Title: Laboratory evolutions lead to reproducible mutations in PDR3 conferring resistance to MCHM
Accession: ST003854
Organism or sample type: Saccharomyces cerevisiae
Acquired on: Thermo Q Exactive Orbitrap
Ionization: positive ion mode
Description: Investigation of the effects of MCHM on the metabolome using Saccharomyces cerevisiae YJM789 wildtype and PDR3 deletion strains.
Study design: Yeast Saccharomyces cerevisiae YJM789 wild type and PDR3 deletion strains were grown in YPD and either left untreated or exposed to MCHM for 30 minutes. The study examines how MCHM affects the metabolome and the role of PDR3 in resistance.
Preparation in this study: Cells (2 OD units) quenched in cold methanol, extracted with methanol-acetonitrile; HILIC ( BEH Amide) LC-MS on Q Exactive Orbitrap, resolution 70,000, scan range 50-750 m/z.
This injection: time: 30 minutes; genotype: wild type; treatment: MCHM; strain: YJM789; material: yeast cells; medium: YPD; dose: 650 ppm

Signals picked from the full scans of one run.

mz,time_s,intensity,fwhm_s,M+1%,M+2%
332.182,103,9.9e5,3,-,-
405.969,103,9.4e5,3,-,-
245.114,103,8.0e5,4,-,-
290.109,103,7.7e5,3,-,-
237.135,103,7.2e5,4,-,-
263.098,103,6.6e5,3,-,-
106.040,103,4.2e5,6,-,-
358.096,103,4.0e5,3,-,-
176.066,103,2.4e5,5,-,-
299.059,103,2.3e5,4,-,-
243.942,103,2.3e5,3,-,-
174.938,103,2.3e5,4,-,-
107.967,103,2.2e5,5,-,-
378.900,103,2.1e5,3,-,-
413.324,103,2.0e5,10,-,-
64.023,103,1.9e5,4,-,-
205.947,103,1.9e5,5,-,-
159.968,103,1.5e5,3,-,-
91.981,103,1.5e5,3,-,-
203.053,103,1.4e5,5,-,-
83.022,103,1.2e5,4,-,-
164.921,104,1.9e6,5,-,-
276.143,104,1.8e6,4,-,-
430.914,104,1.5e6,3,-,-
255.158,104,1.4e6,3,-,-
371.240,104,1.3e6,3,15,-
217.130,104,1.3e6,3,-,-
242.161,104,1.1e6,4,-,-
183.965,104,9.9e5,8,-,-
232.908,104,9.5e5,5,-,-
498.902,104,7.6e5,3,-,-
291.093,104,7.5e5,3,-,-
300.896,104,6.2e5,5,-,-
64.018,104,6.1e5,4,-,-
65.014,104,5.5e5,8,-,-
195.113,104,5.0e5,3,-,-
269.111,104,4.5e5,2,-,-
385.293,104,4.4e5,9,23,-
566.889,104,4.3e5,3,-,-
176.030,104,4.1e5,3,-,-
369.298,104,4.1e5,10,-,-
216.923,104,4.0e5,5,-,-
142.948,104,3.7e5,6,-,-
164.930,104,3.2e5,5,-,-
368.883,104,3.1e5,3,-,-
273.167,104,3.1e5,14,-,-
199.991,104,2.7e5,4,-,-
64.024,104,2.7e5,6,-,-
328.139,104,2.6e5,8,-,-
80.949,104,2.6e5,5,-,-
304.187,104,2.3e5,6,-,-
133.069,104,2.3e5,6,-,-
634.876,104,2.3e5,3,-,-
64.020,104,1.8e5,5,-,-
436.871,104,1.7e5,3,-,-
304.895,104,1.6e5,3,-,-
175.955,104,1.5e5,3,-,-
209.946,104,1.4e5,4,-,-
334.135,104,1.4e5,3,-,-
148.994,104,1.2e5,4,-,-
142.939,105,1.4e6,8,-,-
64.018,105,7.7e5,7,-,-
217.105,105,6.9e5,10,-,-
247.141,105,5.0e5,4,-,-
511.288,105,4.2e5,3,-,-
261.131,105,4.1e5,10,-,-
105.039,105,3.7e5,5,-,-
64.019,105,3.7e5,5,-,-
173.079,105,3.5e5,7,-,-
64.009,105,3.1e5,6,-,-
283.152,105,2.6e5,7,-,-
281.136,105,2.0e5,7,-,-
429.319,105,1.6e5,6,-,-
353.172,105,1.6e5,4,-,-
294.155,106,1.5e6,5,13,-
339.164,106,1.3e6,4,-,-
283.129,106,1.3e6,4,-,-
290.171,106,1.2e6,5,-,-
341.182,106,9.0e5,3,-,-
340.148,106,7.8e5,5,-,-
110.522,106,5.0e5,8,-,-
249.082,106,4.9e5,3,-,-
338.135,106,4.3e5,9,-,-
387.224,106,4.2e5,4,-,-
313.053,106,4.0e5,5,-,-
312.153,106,3.1e5,4,-,-
437.193,106,2.4e5,7,-,-
225.124,106,1.8e5,4,-,-
474.256,106,1.7e5,5,-,-
183.975,106,1.3e5,4,-,-
369.189,106,1.1e5,6,-,-
338.119,106,9.3e4,3,-,-
329.182,107,8.4e5,6,-,-
203.114,107,8.2e5,4,-,-
282.143,107,7.8e5,3,-,-
209.129,107,5.4e5,4,-,-
217.056,107,4.7e5,2,-,-
277.077,107,4.5e5,3,-,-
198.088,107,3.6e5,4,-,-
289.154,107,2.5e5,9,-,-
297.240,107,1.5e5,6,-,-
214.006,107,1.5e6,3,-,-
254.111,107,1.3e6,3,-,-
217.119,107,1.1e6,3,-,-
281.111,107,8.8e5,3,-,-
97.077,107,6.0e5,4,-,-
143.082,107,6.0e5,3,-,-
77.037,107,4.9e5,3,-,-
121.065,107,3.9e5,10,-,-
425.214,107,3.2e5,8,-,-
302.171,107,2.7e5,5,-,-
334.099,107,2.5e5,6,-,-
415.218,107,2.2e5,5,-,-
523.324,107,2.0e5,7,-,-
329.157,107,1.9e5,14,-,-
370.301,107,1.1e5,7,-,-
245.114,108,2.1e6,4,-,-
184.072,108,1.3e6,3,-,-
134.081,108,1.2e6,4,-,-
341.267,108,1.1e6,11,21,-
227.103,108,1.0e6,4,-,-
582.325,108,9.5e5,4,38,-
494.259,108,9.1e5,3,-,-
170.043,108,6.3e5,3,-,-
154.073,108,6.2e5,6,-,-
349.033,108,5.5e5,3,-,-
172.061,108,5.5e5,3,-,-
125.071,108,5.4e5,4,-,-
131.047,108,3.5e5,3,-,-
266.111,108,3.3e5,7,-,-
85.029,108,2.9e5,4,-,-
197.090,108,2.8e5,3,-,-
75.032,108,2.7e5,3,-,-
288.156,108,2.1e5,8,-,-
459.244,108,1.7e5,3,-,-
355.246,108,1.6e5,17,-,-
191.041,109,1.8e6,3,-,-
298.138,109,1.6e6,4,-,-
131.034,109,1.5e6,4,-,-
243.134,109,1.5e6,4,-,-
275.135,109,8.3e5,3,-,-
371.229,109,4.6e5,5,-,-
537.303,109,4.3e5,5,-,-
351.164,109,3.7e5,6,-,-
57.022,109,3.7e5,2,-,-
243.007,109,3.0e5,5,-,-
83.071,109,2.2e5,10,-,-
310.140,109,2.0e5,3,-,-
388.219,109,1.8e5,12,-,-
385.183,109,1.3e5,11,-,-
178.009,110,1.5e6,6,-,-
83.058,110,8.2e5,6,-,-
265.122,110,7.7e5,3,-,-
169.059,110,7.1e5,3,-,-
271.129,110,6.7e5,3,-,-
412.219,110,6.0e5,3,-,-
311.124,110,6.0e5,4,-,-
261.108,110,5.0e5,3,-,-
238.038,110,3.8e5,3,-,-
300.155,110,2.8e5,6,-,-
125.083,110,2.6e5,13,-,-
361.209,110,2.4e5,6,-,-
157.097,110,2.3e5,6,-,-
127.073,110,2.0e5,6,-,-
221.092,110,1.4e5,6,-,-
295.152,110,1.4e5,10,-,-
636.333,111,1.7e6,3,-,-
157.061,111,1.7e6,5,-,-
301.130,111,1.6e6,3,-,-
312.117,111,1.5e6,3,-,-
634.318,111,1.5e6,4,-,-
175.072,111,1.4e6,4,-,-
587.286,111,1.0e6,4,-,-
135.042,111,7.3e5,5,-,-
401.203,111,7.0e5,3,-,-
609.267,111,6.2e5,4,-,-
274.140,111,6.1e5,10,-,-
557.293,111,5.4e5,4,-,-
373.208,111,4.8e5,4,-,-
385.219,111,4.5e5,4,-,-
336.159,111,4.0e5,3,-,-
111.056,111,2.9e5,6,-,-
585.324,111,2.3e5,4,-,-
335.017,111,2.2e5,5,-,-
75.101,111,1.7e5,5,-,-
743.306,111,1.7e5,6,-,-
76.021,111,1.7e5,5,-,-
351.177,111,1.5e5,10,-,-
529.298,111,1.6e6,3,24,-
458.261,111,1.0e6,3,-,-
263.106,111,1.0e6,3,-,-
624.336,111,8.3e5,3,-,-
229.143,111,7.3e5,3,-,-
231.098,111,6.7e5,5,-,-
179.049,111,6.3e5,2,-,-
352.055,111,4.4e5,3,-,-
258.182,111,3.7e5,5,-,-
551.280,111,3.4e5,3,-,-
325.149,111,3.0e5,6,-,-
497.272,111,2.3e5,7,-,-
334.198,111,2.3e5,7,-,-
98.072,111,1.6e5,14,-,-
114.067,111,1.4e5,6,-,-
269.113,112,1.9e6,3,-,-
280.139,112,1.5e6,4,-,-
297.109,112,1.1e6,4,-,-
130.087,112,8.1e5,10,-,-
268.127,112,5.8e5,3,-,-
428.251,112,5.5e5,5,-,-
357.214,112,5.2e5,6,-,-
262.129,112,2.9e5,5,-,-
418.229,112,2.6e5,5,-,-
97.040,112,2.4e5,88,-,-
201.087,113,1.2e6,3,-,-
302.135,113,9.7e5,4,-,-
320.182,113,8.2e5,7,-,-
336.311,113,6.9e5,39,20,-
337.185,113,6.7e5,4,-,-
494.222,113,6.4e5,3,-,-
362.192,113,5.9e5,6,-,-
110.522,113,5.6e5,3,-,-
376.172,113,3.7e5,7,-,-
380.337,113,3.2e5,40,-,-
364.342,113,3.1e5,33,-,-
126.067,113,3.0e5,3,-,-
577.296,113,2.8e5,3,-,-
274.151,113,2.6e5,6,-,-
371.204,113,2.3e5,3,-,-
274.274,113,2.2e5,22,-,-
81.521,113,1.5e5,5,-,-
600.336,114,2.2e6,3,30,-
317.182,114,1.5e6,5,-,-
555.315,114,1.5e6,4,-,-
303.167,114,1.4e6,11,12,-
348.177,114,1.2e6,9,-,-
203.103,114,1.2e6,3,-,-
471.256,114,1.2e6,9,23,-
432.209,114,1.1e6,4,-,-
296.124,114,9.3e5,3,-,-
255.109,114,8.2e5,3,-,-
375.188,114,7.2e5,6,-,-
274.103,114,6.5e5,3,-,-
390.187,114,6.4e5,3,-,-
442.229,114,4.7e5,6,-,-
374.204,114,3.2e5,6,-,-
256.069,114,2.9e5,3,-,-
278.124,114,2.3e5,6,-,-
408.368,114,2.3e5,22,-,-
398.203,114,2.0e5,13,-,-
417.234,114,1.6e5,5,-,-
251.186,114,1.4e5,39,-,-
380.112,114,1.4e5,5,-,-
112.051,115,2.2e6,4,-,-
240.096,115,2.0e6,4,-,-
266.076,115,1.2e6,5,-,-
183.113,115,8.5e5,3,-,-
89.507,115,7.2e5,7,-,-
446.224,115,7.1e5,3,-,-
493.239,115,7.1e5,6,22,-
148.074,115,6.1e5,4,-,-
260.136,115,4.3e5,3,-,-
395.156,115,4.3e5,6,-,-
362.156,115,2.7e5,8,-,-
445.229,115,2.3e5,4,-,-
64.015,115,1.5e5,5,-,-
262.140,115,2.1e6,4,13,-
188.035,115,2.0e6,3,-,-
149.027,115,1.8e6,3,-,-
107.047,115,9.4e5,3,-,-
685.353,115,8.0e5,4,-,-
75.056,115,7.7e5,4,-,-
333.177,115,7.6e5,6,-,-
150.014,115,6.8e5,3,-,-
230.079,115,6.3e5,3,-,-
549.265,115,4.5e5,2,-,-
167.053,115,4.2e5,2,-,-
491.221,115,4.0e5,5,-,-
448.167,115,2.5e5,5,-,-
386.203,115,2.1e5,6,-,-
442.241,115,2.0e5,3,-,-
311.146,115,1.0e5,5,-,-
608.302,116,1.4e6,3,-,-
229.119,116,1.3e6,4,-,-
373.172,116,1.2e6,3,-,-
499.288,116,1.2e6,3,-,-
469.241,116,9.6e5,3,-,-
172.072,116,9.6e5,3,-,-
521.270,116,8.0e5,3,-,-
70.066,116,5.2e5,13,-,-
590.125,116,4.1e5,3,-,-
458.225,116,4.1e5,4,-,-
433.193,116,3.0e5,3,-,-
419.214,116,2.9e5,6,-,-
148.097,116,2.8e5,5,-,-
319.285,116,2.5e5,37,-,-
129.103,116,2.2e5,7,-,-
705.354,116,2.0e5,6,-,-
476.199,116,1.5e5,6,-,-
381.175,117,1.7e6,3,-,-
278.658,117,1.6e6,3,24,-
327.167,117,1.5e6,4,-,-
320.145,117,1.4e6,4,-,-
357.177,117,1.3e6,3,-,-
322.143,117,1.2e6,4,-,-
251.114,117,1.2e6,4,-,-
260.124,117,1.1e6,4,-,-
289.151,117,8.9e5,6,-,-
334.161,117,8.9e5,12,-,-
394.170,117,6.7e5,4,-,-
568.309,117,4.2e5,4,-,-
300.201,117,2.7e5,13,-,-
241.093,117,2.6e5,4,-,-
173.201,117,1.6e5,9,-,-
134.058,118,1.8e6,3,-,-
464.216,118,1.3e6,4,-,-
367.159,118,7.6e5,3,-,-
476.235,118,6.6e5,4,-,-
499.117,118,6.0e5,4,-,-
460.240,118,4.4e5,6,-,-
70.029,118,4.4e5,5,-,-
346.181,118,3.9e5,4,-,-
377.203,118,3.7e5,5,-,-
599.390,118,2.5e5,3,-,-
404.214,118,2.2e5,10,-,-
495.256,118,1.6e5,6,-,-
471.233,119,1.9e6,3,-,-
215.127,119,1.7e6,3,-,-
304.162,119,1.2e6,4,-,-
365.106,119,1.2e6,6,-,-
240.052,119,1.2e6,3,-,-
155.082,119,1.0e6,4,-,-
528.278,119,7.8e5,2,-,-
360.150,119,7.6e5,3,-,-
391.183,119,7.0e5,4,-,-
150.076,119,6.3e5,4,-,-
219.539,119,6.2e5,3,-,-
444.245,119,5.2e5,6,-,-
415.162,119,4.9e5,3,-,-
452.212,119,4.5e5,7,-,-
242.150,119,4.4e5,4,-,-
405.198,119,4.3e5,7,-,-
232.066,119,3.2e5,3,-,-
331.209,119,2.9e5,6,-,-
351.177,119,2.6e5,5,-,-
550.260,119,2.4e5,3,-,-
447.209,119,2.3e5,4,-,-
499.251,119,2.0e6,4,19,-
531.278,119,1.6e6,3,-,-
527.283,119,1.4e6,4,-,-
683.373,119,7.9e5,4,-,-
199.083,119,6.0e5,3,-,-
547.199,119,5.7e5,3,-,-
622.209,119,4.3e5,3,-,-
270.107,119,3.4e5,4,-,-
521.233,119,2.9e5,5,-,-
238.045,120,1.8e6,3,-,-
296.066,120,1.6e6,5,-,-
537.195,120,1.1e6,4,-,-
198.053,120,1.1e6,3,-,-
170.045,120,1.1e6,3,-,-
125.000,120,9.7e5,5,-,-
104.107,120,9.6e5,11,-,-
86.097,120,9.3e5,17,-,-
259.108,120,9.0e5,5,-,-
184.074,120,7.8e5,6,-,-
574.130,120,6.0e5,4,-,-
206.080,120,6.0e5,4,-,-
196.085,120,5.3e5,2,-,-
616.294,120,4.7e5,3,-,-
58.066,120,4.7e5,6,-,-
227.064,120,4.5e5,3,-,-
82.053,120,3.9e5,18,-,-
64.527,120,3.7e5,5,-,-
457.241,120,3.2e5,6,-,-
62.061,120,2.7e5,4,-,-
389.203,120,2.4e5,5,-,-
71.074,120,2.2e5,4,-,-
61.048,120,1.7e5,4,-,-
371.709,121,2.0e6,3,-,-
347.193,121,1.7e6,4,11,-
445.241,121,1.3e6,3,-,-
742.410,121,1.2e6,4,-,-
514.263,121,1.1e6,4,-,-
735.331,121,1.1e6,5,38,-
276.156,121,7.4e5,3,-,-
501.268,121,7.3e5,4,-,-
536.245,121,5.4e5,3,-,-
54.035,121,4.0e5,48,-,-
444.209,121,2.7e5,4,-,-
60.082,121,2.7e5,14,-,-
197.545,121,2.3e5,3,-,-
378.060,121,1.6e5,4,-,-
424.364,121,9.8e4,20,-,-
277.103,122,2.2e6,4,-,-
267.109,122,2.0e6,5,11,-
450.199,122,1.8e6,3,-,-
400.219,122,1.3e6,8,15,-
198.085,122,1.3e6,3,-,-
275.135,122,1.3e6,3,-,-
644.326,122,1.1e6,4,-,-
